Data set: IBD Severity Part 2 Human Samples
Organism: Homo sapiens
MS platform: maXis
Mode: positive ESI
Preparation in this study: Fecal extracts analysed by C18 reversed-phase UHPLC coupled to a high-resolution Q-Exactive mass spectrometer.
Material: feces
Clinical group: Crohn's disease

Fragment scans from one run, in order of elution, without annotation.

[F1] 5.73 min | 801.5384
# high (>50%)
411.2504
# mid (15-50%)
412.2547,413.2648
# low (<15%)
414.2690,429.2628

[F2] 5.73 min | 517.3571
# high (>50%)
445.2284,465.2527
# mid (15-50%)
427.2140,428.2181,429.2290,446.2303,447.2388,448.2466,463.2346,515.3353,515.3613
# low (<15%)
129.0535,131.0802,180.0996,237.2052,351.2620,411.2290,431.2194,436.2215,437.2218,449.2563,456.2644,459.3065,466.2479,473.2945,491.3107,499.3311,500.3467

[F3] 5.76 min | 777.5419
# high (>50%)
371.2581
# mid (15-50%)
325.2542,372.2614,389.2698
# low (<15%)
326.2571,353.2466,354.2492,355.2614,373.2708,387.2114,390.2723,391.2854

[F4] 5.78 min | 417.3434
# high (>50%)
119.0862
# mid (15-50%)
107.0860,135.0803,255.2102
# low (<15%)
81.0701,91.0559,95.0877,105.0686,109.0986,121.1029,123.0465,123.0824,132.0902,145.1028,147.1183,149.0968,159.1197,161.0962,173.1321,175.1523,183.1168,186.1334,187.1472,199.1474,201.1679,211.1549,215.1784,251.1777

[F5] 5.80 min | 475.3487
# high (>50%)
165.0915
# mid (15-50%)
445.2265
# low (<15%)
81.0704,95.0868,105.0696,107.0847,109.1027,119.0851,137.0962,149.0964,163.0752,166.0944,179.0695,189.1264,205.1157,287.2401,371.2197,427.2129,428.2791,429.2272,430.2312,433.2264,446.2370,447.2413,449.2432,463.2457,473.3133,473.3503

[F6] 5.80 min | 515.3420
# high (>50%)
447.2415,497.3195,515.3353
# mid (15-50%)
411.2215,429.2290,445.2301,465.2525
# low (<15%)
95.0856,125.0714,135.1164,201.0375,203.1770,217.1212,219.0760,335.2448,351.2518,413.2227,416.1741,427.2254,431.3210,446.2259,448.2434,463.2400,495.3124,498.3277,499.3255,500.3773,512.2997

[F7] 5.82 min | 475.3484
# high (>50%)
165.0912
# mid (15-50%)
166.0948,205.1226
# low (<15%)
69.0702,95.0854,121.1011,133.1010,137.0960,143.0881,147.1185,149.0931,161.1350,177.0909,180.1046,191.1050,203.1073,223.1658,259.2448,304.2678,427.2104,429.2267,430.2459,433.2391,445.2231,446.2250,447.2358,472.3128,473.2852

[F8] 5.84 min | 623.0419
# high (>50%)
540.0079
# mid (15-50%)
393.9732,455.9849,475.9943,477.9910,558.0176
# low (<15%)
289.9450,331.9504,351.9602,395.9655,413.9821,415.9738,457.9895,478.9945,541.0147

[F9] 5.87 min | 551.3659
# high (>50%)
180.1032
# mid (15-50%)
136.1122
# low (<15%)
95.0850,109.0962,121.1002,134.0958,137.1130,145.1047,181.1045,241.1596,257.1720,259.1805,300.0535,300.1822,472.7332,480.2934,485.3648,507.2954,531.4231,533.2990,549.3549,549.4052

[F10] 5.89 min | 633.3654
# high (>50%)
633.3564
# mid (15-50%)
85.0291,144.1006
# low (<15%)
79.0553,81.0690,84.0800,91.0530,93.0694,95.0843,105.0700,109.1034,117.0689,121.1028,122.0264,130.0865,131.0837,135.0869,140.0714,163.1497,164.0313,171.1153,201.1628,242.1383,274.1111,275.1251,411.2444,472.3429,578.2115

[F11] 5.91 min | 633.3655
# high (>50%)
319.2273
# mid (15-50%)
255.2100,273.2211,301.2168
# low (<15%)
85.0283,105.0719,109.0995,130.0828,131.0863,139.1148,145.1022,147.1177,149.1344,179.1056,221.1143,246.2039,274.2253,279.0674,283.2010,305.1888,320.2320,337.2328,411.2590,587.0811,607.3196,611.1194,625.3046,631.3304

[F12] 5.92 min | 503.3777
# high (>50%)
501.3561,503.3703
# low (<15%)
233.0862,255.2238,336.2580,337.2709,349.1295,353.1982,357.1715,371.2203,375.1806,393.1906,411.2088,445.2259,452.2367,453.2298,484.3375,500.3347,501.2016,501.2896

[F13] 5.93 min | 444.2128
# high (>50%)
357.1752,411.2056
# mid (15-50%)
84.9591,165.0931,339.1624,375.1859,393.1965,429.2136,439.1994
# low (<15%)
109.0650,109.1002,121.1041,185.1301,189.1668,213.1587,251.1881,311.1801,341.1830,359.1833,376.1844,385.1761,394.1993,403.1761,412.2092,415.1905,421.1913,422.2254,440.2035

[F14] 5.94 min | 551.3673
# high (>50%)
136.1123,180.1023,259.1812
# mid (15-50%)
426.2747
# low (<15%)
122.0965,124.0748,126.0901,134.0970,137.1185,181.1071,182.1120,260.1860,299.1817,300.1864,301.1931,305.1840,424.2564,427.2786,549.3359

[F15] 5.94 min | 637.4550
# high (>50%)
319.2262
# mid (15-50%)
273.2221,301.2144
# low (<15%)
121.1048,123.1177,145.1012,180.1028,255.2106,261.1856,274.2178,275.2103,283.2138,302.2208,320.2367,353.2732,421.1108,425.3583,427.3304,523.1968,595.2906,613.2751,634.3540,635.3589,635.4095

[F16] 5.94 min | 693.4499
# high (>50%)
693.4440
# low (<15%)
180.1013,284.3061,288.9193,299.1496,621.4190,622.4314,645.2849,690.4465

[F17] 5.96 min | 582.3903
# high (>50%)
546.3604
# mid (15-50%)
142.9387,547.3664
# low (<15%)
132.0120,133.1020,137.0972,163.1492,165.0916,175.0789,180.1019,221.1059,282.0832,321.1730,425.3409,428.3593,455.3139,496.1508,525.2159,548.3751,549.3860,579.3228,579.3603

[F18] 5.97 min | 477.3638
# high (>50%)
165.0914
# mid (15-50%)
411.2054,431.2463
# low (<15%)
135.1162,137.0638,149.0993,159.1193,166.0954,179.1109,180.1021,193.1547,205.1206,233.1527,237.1111,253.1925,317.0729,361.2017,375.1845,389.2545,393.2052,395.2251,415.2658,429.2127,432.2477,449.2503,467.2632,475.3119

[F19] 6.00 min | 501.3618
# high (>50%)
501.3554
# mid (15-50%)
434.2815,499.3398
# low (<15%)
70.0750,91.0535,105.0690,109.1005,121.1042,123.1159,147.1125,255.1515,337.2703,339.2644,357.2730,358.2734,397.2580,399.2496,404.2231,413.2394,429.2260,433.2700,449.2487,459.3379,483.2699,498.3233,499.3016,499.3815

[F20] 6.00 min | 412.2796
# high (>50%)
357.2791
# mid (15-50%)
358.2833
# low (<15%)
107.0866,109.1010,121.1004,133.1012,135.1167,147.1145,149.1345,159.1183,161.1326,175.1470,181.1206,189.1640,207.1392,209.1550,215.1795,221.1561,229.1955,243.2065,247.1692,261.1859,275.2023,321.2579,339.2679,359.2838,395.2319,412.2745

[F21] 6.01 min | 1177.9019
# high (>50%)
357.2794,785.5928
# mid (15-50%)
358.2833,375.2902,376.2937,783.5745,786.5956,787.5967
# low (<15%)
339.2688,359.2841,373.2720,377.2992,393.3016,765.5653,767.5854,768.5903,784.5839,788.6069

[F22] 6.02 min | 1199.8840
# high (>50%)
413.2655,415.2829,807.5738,808.5771
# mid (15-50%)
414.2684,416.2860,809.5865
# low (<15%)
417.2857,433.2912,434.2937,607.4179,805.5605,806.5559,810.5791

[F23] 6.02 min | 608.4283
# high (>50%)
357.2787,410.2571
# mid (15-50%)
358.2829,410.7628,411.2639
# low (<15%)
221.1537,243.2117,339.2701,355.2600,375.2868,401.2527,401.7471,402.2600,402.7635,403.2599,411.7686,412.2635,421.2827,421.7827,424.2824,429.2273,431.2468,447.2433,448.2499,449.2567,599.4163,605.3458,608.4215

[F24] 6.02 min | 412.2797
# high (>50%)
357.2786
# mid (15-50%)
337.2531,355.2638,358.2814
# low (<15%)
109.1023,133.1017,135.1159,147.1160,149.1357,161.1335,163.1475,175.1478,177.1662,189.1641,195.1393,201.1649,215.1787,229.1586,235.1727,247.1695,261.1859,275.2034,319.2374,339.2721,356.2620,373.2746,393.3483,412.2750

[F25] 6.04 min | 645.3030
# high (>50%)
334.1418
# mid (15-50%)
335.1447
# low (<15%)
336.1540,352.1522,353.1532

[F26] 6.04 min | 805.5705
# high (>50%)
413.2662,415.2811
# mid (15-50%)
414.2687,416.2854
# low (<15%)
357.2792,433.2946,434.2988

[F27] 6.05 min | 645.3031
# high (>50%)
334.1415
# mid (15-50%)
335.1449
# low (<15%)
336.1527,352.1524,353.1554

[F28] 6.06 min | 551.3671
# high (>50%)
180.1023
# mid (15-50%)
136.1122,259.1803
# low (<15%)
124.0756,126.0898,137.1152,181.1064,260.1841,301.1971,305.1894,426.2802,427.2857,437.2612

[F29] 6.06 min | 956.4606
# high (>50%)
334.1416
# mid (15-50%)
335.1433
# low (<15%)
336.1552,352.1523,645.2936,646.2943

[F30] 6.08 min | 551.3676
# high (>50%)
180.1022
# mid (15-50%)
136.1122,259.1806
# low (<15%)
124.0771,126.0922,134.0981,137.1155,181.1046,253.1642,260.1836,305.1898,309.1356,426.2686,431.2556,435.2530,437.2710,447.2409,549.3347

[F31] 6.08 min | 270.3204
# high (>50%)
186.2218
# mid (15-50%)
129.0699
# low (<15%)
149.0362,165.8317,187.2284

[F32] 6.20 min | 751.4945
# high (>50%)
129.0548,165.0862,338.1666,437.2002,657.9929,679.4554
# mid (15-50%)
99.9861,623.4330

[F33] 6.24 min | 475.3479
# high (>50%)
165.0915
# low (<15%)
80.9490,93.0698,95.0845,107.0859,161.1328,166.0934,175.0257,177.0907,177.1287,185.1356,187.1121,191.1055,203.1079,205.1237,229.1539,231.1346,245.1541,307.2844,343.1804

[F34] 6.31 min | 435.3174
# high (>50%)
165.0912
# low (<15%)
109.1011,119.0872,121.0982,131.0838,137.0963,139.0100,147.1177,149.1337,161.1268,166.0940,169.1046,171.1180,173.1331,177.0905,181.0957,215.1726,233.1486,247.0849,391.9859,435.3116

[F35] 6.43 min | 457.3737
# high (>50%)
165.0912
# mid (15-50%)
95.0853,105.0697,109.1033,121.0989,123.1180,135.1139,149.0963,161.1326,175.1491
# low (<15%)
107.0843,111.0797,119.0866,137.0948,147.1162,149.1327,159.1166,163.1460,171.1150,173.1313,185.1350,187.1504,191.1054,205.1233,217.1943,219.1731,313.2524,439.3215

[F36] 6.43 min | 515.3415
# high (>50%)
515.3346
# low (<15%)
107.0836,135.1161,165.0863,237.0947,249.1628,315.3923,347.1756,351.2482,405.1956,481.3028,495.3102,513.3702

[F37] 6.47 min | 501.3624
# high (>50%)
195.0027,499.3450
# mid (15-50%)
81.0711,93.0684,109.1004,137.0981,165.0911,191.1076,308.2971,337.2742,498.3267,499.2895
# low (<15%)
243.1710,333.2359,336.2581

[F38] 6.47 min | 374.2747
# high (>50%)
123.0442
# mid (15-50%)
149.0968
# low (<15%)
67.0579,79.0536,81.0329,81.0702,95.0490,95.0879,98.9759,107.0487,109.0555,115.0532,124.0475,131.0487,133.0672,135.1155,137.0621,148.0866,149.0590,157.0187,161.0584,161.0963,163.0767,164.0807,173.0967,301.1840,374.2741

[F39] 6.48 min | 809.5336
# high (>50%)
809.5233
# low (<15%)
180.1044,396.2552,481.6825,737.5023

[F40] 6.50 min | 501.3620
# high (>50%)
195.0015,337.2686,499.3393,499.3687
# mid (15-50%)
119.0839,121.1054,123.0431,123.1160,149.0976,198.9784,203.1805,327.1828,407.1994,477.2563

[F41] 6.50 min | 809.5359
# high (>50%)
809.5247
# low (<15%)
599.2590

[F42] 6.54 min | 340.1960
# high (>50%)
112.0757,131.0495
# mid (15-50%)
103.0548,138.0917,164.1063
# low (<15%)
69.0705,70.0649,84.0807,95.0509,104.0601,105.0679,113.0802,132.0511,135.0437,136.0741,147.1128,150.0905,151.0979,155.0849,161.0596,162.0623,165.1124,178.1209,179.1284,180.1362

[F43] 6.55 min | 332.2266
# high (>50%)
135.0437
# low (<15%)
74.9301,91.0539,105.0689,110.9742,136.0490,165.0939,271.1466,317.1796,330.3490

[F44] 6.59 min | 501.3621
# high (>50%)
499.3752
# mid (15-50%)
202.0151,335.1904,337.2664,469.3663
# low (<15%)
84.0804,131.0858,139.0764,231.1474,338.2763,380.2509,385.3151,415.2994,449.2575,483.3368

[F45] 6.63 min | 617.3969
# high (>50%)
540.0099
# mid (15-50%)
393.9741,413.9739,455.9871,475.9952,477.9882,525.3408,558.0153
# low (<15%)
103.8474,193.1620,277.0887,278.0928,329.1948,351.9667,352.1496,353.9523,373.9771,457.9706,503.3168,526.3387

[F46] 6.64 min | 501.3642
# high (>50%)
499.3768
# mid (15-50%)
337.2731,415.3229,447.2378,469.3681,498.3485
# low (<15%)
107.0889,165.0952,225.1687,323.1041,336.2607,345.1943,411.2224,431.2518,445.2650,451.2477,481.3225,499.2770

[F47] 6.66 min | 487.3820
# high (>50%)
487.3764
# mid (15-50%)
485.3625
# low (<15%)
107.0854,110.0604,121.1022,123.0835,133.1033,145.0987,164.0685,171.1191,192.0998,197.1336,201.1642,211.1486,212.1546,215.1798,227.1730,229.1600,243.1749,281.2269,321.2583,322.2596,331.0743,339.2694,340.2653,448.3202,450.3252,484.3121

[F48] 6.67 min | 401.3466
# high (>50%)
149.0962
# low (<15%)
67.0525,81.0702,93.0723,95.0500,95.0869,105.0710,107.0851,109.1014,119.0838,121.1006,131.0857,135.1138,145.1023,150.1012,156.1053,161.1319,175.1100,187.1507,189.1309,203.1458,203.1828,211.1503,215.1789,227.1853,231.1722,283.2427,365.3185

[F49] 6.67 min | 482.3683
# high (>50%)
104.1072,165.0911,184.0725
# mid (15-50%)
86.0976,121.1033,125.0005,149.0961,166.0955,181.0250,187.1490,192.1012,229.1581,339.2693,448.3194
# low (<15%)
81.0693,107.0849,110.0621,119.0860,137.1312,145.1013,191.1077,211.1514,217.1649,231.1751,321.2605,340.2735,480.3418,482.3676

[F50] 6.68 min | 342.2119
# high (>50%)
135.0439
# mid (15-50%)
131.0482
# low (<15%)
86.0993,98.0960,103.0523,112.0739,115.0541,133.1032,136.0489,138.0913,149.0627,153.1121,157.0666,157.1016,159.0399,161.0599,162.0643,166.0791,171.1151,174.0678,175.0281,186.0615,199.1093

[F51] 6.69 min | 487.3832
# high (>50%)
485.3578
# low (<15%)
93.0707,105.0709,107.0894,110.0612,121.1013,137.0954,145.1051,161.1357,165.0896,179.0681,199.1535,215.1796,300.2007,321.2569,362.9021,439.2369,448.3198
